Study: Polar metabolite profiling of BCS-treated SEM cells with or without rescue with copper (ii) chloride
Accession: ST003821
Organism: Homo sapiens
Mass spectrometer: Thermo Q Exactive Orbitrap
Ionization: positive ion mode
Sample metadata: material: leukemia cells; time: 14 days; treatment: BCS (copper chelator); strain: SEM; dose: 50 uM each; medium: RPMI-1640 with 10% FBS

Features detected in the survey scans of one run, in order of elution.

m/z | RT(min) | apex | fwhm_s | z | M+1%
193.002 | 0.20 | 5.1e5 | 60 | - | -
178.986 | 0.20 | 2.0e5 | 58 | - | -
200.968 | 0.20 | 1.0e5 | 71 | - | -
165.991 | 0.23 | 1.3e5 | 42 | - | -
169.002 | 0.23 | 8.7e4 | 51 | - | -
180.982 | 0.23 | 8.4e4 | 57 | - | -
194.997 | 0.25 | 2.2e5 | 66 | - | -
209.013 | 0.25 | 1.9e5 | 51 | - | -
216.979 | 0.25 | 1.1e5 | 49 | - | -
207.018 | 0.27 | 4.2e5 | 69 | - | -
184.002 | 0.32 | 8.0e4 | 66 | - | -
208.934 | 0.32 | 7.1e4 | 77 | - | -
130.164 | 0.34 | 6.8e4 | 31 | - | -
158.986 | 0.34 | 6.4e4 | 53 | - | -
146.980 | 0.64 | 2.5e5 | 78 | - | -
339.310 | 0.76 | 8.5e4 | 56 | - | -
210.197 | 0.92 | 8.1e4 | 47 | - | -
171.102 | 1.09 | 6.5e4 | 45 | - | -
199.217 | 1.32 | 7.9e4 | 35 | - | -
182.190 | 1.42 | 1.8e5 | 55 | - | -
103.131 | 1.50 | 6.5e4 | 87 | - | -
211.181 | 1.55 | 2.4e5 | 41 | - | -
577.517 | 1.73 | 6.3e5 | 7 | 1 | 41
909.542 | 1.73 | 3.5e5 | 6 | - | -
337.329 | 1.73 | 1.9e5 | 4 | - | -
367.004 | 1.73 | 1.8e5 | 6 | - | -
194.085 | 1.73 | 9.2e4 | 6 | - | -
605.549 | 1.75 | 7.8e5 | 7 | 1 | 39
625.515 | 1.75 | 6.4e5 | 9 | 1 | 53
280.263 | 1.75 | 4.8e5 | 9 | - | -
100.509 | 1.75 | 4.5e5 | 7 | - | -
603.534 | 1.75 | 4.3e5 | 7 | 1 | 52
397.345 | 1.75 | 4.2e5 | 6 | - | -
816.573 | 1.75 | 3.0e5 | 7 | - | -
502.243 | 1.75 | 3.0e5 | 15 | - | -
930.603 | 1.75 | 2.1e5 | 4 | - | -
381.351 | 1.75 | 1.8e5 | 6 | - | -
676.296 | 1.77 | 8.1e5 | 7 | 1 | 39
814.555 | 1.77 | 7.6e5 | 7 | - | -
901.340 | 1.77 | 7.2e5 | 6 | - | -
658.538 | 1.77 | 6.7e5 | 6 | - | -
89.841 | 1.77 | 6.6e5 | 12 | - | -
869.366 | 1.77 | 6.6e5 | 6 | - | -
686.565 | 1.77 | 6.5e5 | 7 | - | -
660.553 | 1.77 | 5.1e5 | 7 | 1 | 54
943.412 | 1.77 | 4.8e5 | 7 | - | -
638.568 | 1.77 | 4.3e5 | 12 | - | -
339.288 | 1.77 | 4.1e5 | 10 | - | -
429.288 | 1.77 | 4.0e5 | 7 | - | -
610.535 | 1.77 | 3.1e5 | 7 | - | -
876.553 | 1.77 | 3.0e5 | 6 | - | -
864.565 | 1.77 | 1.6e5 | 7 | - | -
518.368 | 1.80 | 7.9e5 | 9 | - | -
882.595 | 1.80 | 7.6e5 | 12 | 1 | 55
658.288 | 1.80 | 7.1e5 | 7 | - | -
774.537 | 1.80 | 6.1e5 | 9 | 1 | 40
81.393 | 1.80 | 5.5e5 | 12 | - | -
691.307 | 1.80 | 5.4e5 | 7 | - | -
520.508 | 1.80 | 5.2e5 | 9 | - | -
85.394 | 1.80 | 4.7e5 | 9 | - | -
612.551 | 1.80 | 4.1e5 | 6 | - | -
879.568 | 1.80 | 3.9e5 | 6 | - | -
83.393 | 1.80 | 1.8e5 | 6 | - | -
462.966 | 1.82 | 7.1e5 | 10 | - | -
702.536 | 1.82 | 6.9e5 | 9 | - | -
190.050 | 1.82 | 6.8e5 | 7 | - | -
87.734 | 1.82 | 4.4e5 | 6 | - | -
878.562 | 1.82 | 4.3e5 | 12 | - | -
167.034 | 1.82 | 3.7e5 | 7 | - | -
668.462 | 1.82 | 3.4e5 | 7 | - | -
92.844 | 1.82 | 3.1e5 | 7 | - | -
121.028 | 1.82 | 3.0e5 | 6 | - | -
92.620 | 1.82 | 2.9e5 | 7 | - | -
83.617 | 1.82 | 2.7e5 | 10 | - | -
89.618 | 1.85 | 7.7e5 | 9 | - | -
378.967 | 1.85 | 7.5e5 | 12 | - | -
716.518 | 1.85 | 6.8e5 | 13 | 1 | 67
90.177 | 1.85 | 6.8e5 | 13 | - | -
466.174 | 1.85 | 6.6e5 | 9 | - | -
773.617 | 1.85 | 6.4e5 | 16 | 1 | 79
92.732 | 1.85 | 5.9e5 | 12 | - | -
824.610 | 1.85 | 5.8e5 | 15 | 1 | 64
92.508 | 1.85 | 5.7e5 | 9 | - | -
818.564 | 1.85 | 5.1e5 | 12 | - | -
740.554 | 1.85 | 4.3e5 | 13 | - | -
884.607 | 1.85 | 4.0e5 | 10 | 1 | 73
438.971 | 1.85 | 4.0e5 | 10 | - | -
392.253 | 1.85 | 4.0e5 | 7 | - | -
449.148 | 1.85 | 3.7e5 | 6 | - | -
738.503 | 1.85 | 3.3e5 | 7 | - | -
848.606 | 1.85 | 3.1e5 | 10 | - | -
85.505 | 1.85 | 2.4e5 | 9 | - | -
88.288 | 1.85 | 2.4e5 | 6 | - | -
85.174 | 1.85 | 2.3e5 | 6 | - | -
84.507 | 1.87 | 7.7e5 | 19 | - | -
87.175 | 1.87 | 6.8e5 | 13 | - | -
87.397 | 1.87 | 6.1e5 | 15 | - | -
82.951 | 1.87 | 5.9e5 | 9 | - | -
87.063 | 1.87 | 5.6e5 | 9 | - | -
678.500 | 1.87 | 5.0e5 | 10 | - | -
